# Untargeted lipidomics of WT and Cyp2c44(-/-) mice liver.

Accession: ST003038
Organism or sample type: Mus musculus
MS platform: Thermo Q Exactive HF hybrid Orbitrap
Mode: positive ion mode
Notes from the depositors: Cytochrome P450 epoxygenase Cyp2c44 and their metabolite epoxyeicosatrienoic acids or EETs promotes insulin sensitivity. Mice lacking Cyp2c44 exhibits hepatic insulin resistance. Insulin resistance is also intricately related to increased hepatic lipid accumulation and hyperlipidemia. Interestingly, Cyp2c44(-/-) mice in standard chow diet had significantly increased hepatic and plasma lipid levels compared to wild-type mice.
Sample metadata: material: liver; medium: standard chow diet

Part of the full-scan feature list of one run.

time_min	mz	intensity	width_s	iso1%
1.57	389.2166	1.5e6	11	-
1.57	204.1229	1.3e6	12	-
1.57	427.1939	1.3e6	15	-
1.57	356.1694	1.1e6	8	-
1.57	435.1985	1.0e6	8	-
1.58	256.1544	9.7e6	8	14
1.58	239.1278	9.7e6	10	13
1.58	314.1592	6.2e6	12	-
1.58	372.2012	5.7e6	20	-
1.58	446.2379	5.4e6	22	27
1.58	402.2116	4.2e6	23	-
1.58	422.2380	4.2e6	21	-
1.58	382.2435	4.1e6	11	-
1.58	374.1806	3.7e6	14	-
1.58	357.1906	3.6e6	20	-
1.58	353.1569	3.5e6	14	-
1.58	270.1700	3.4e6	9	-
1.58	215.1278	3.3e6	27	-
1.58	476.2485	3.2e6	26	-
1.58	328.1749	3.1e6	16	-
1.58	203.2230	3.0e6	17	-
1.58	367.1728	2.9e6	19	-
1.58	330.1543	2.7e6	15	-
1.58	480.2797	2.2e6	24	-
1.58	303.1800	2.1e6	19	-
1.58	351.1776	2.0e6	19	-
1.58	265.1432	2.0e6	27	-
1.58	241.1070	1.8e6	11	-
1.58	469.2406	1.7e6	19	-
1.58	360.1650	1.6e6	13	-
1.58	221.1171	1.6e6	16	-
1.58	235.1328	1.6e6	28	-
1.58	400.1956	1.5e6	18	-
1.58	515.2832	1.5e6	16	-
1.58	386.1817	1.3e6	11	-
1.58	483.2193	1.1e6	15	-
1.58	270.1335	1.0e6	8	-
1.59	253.1434	7.5e6	17	-
1.59	273.1694	6.7e6	9	18
1.59	387.1991	6.4e6	12	-
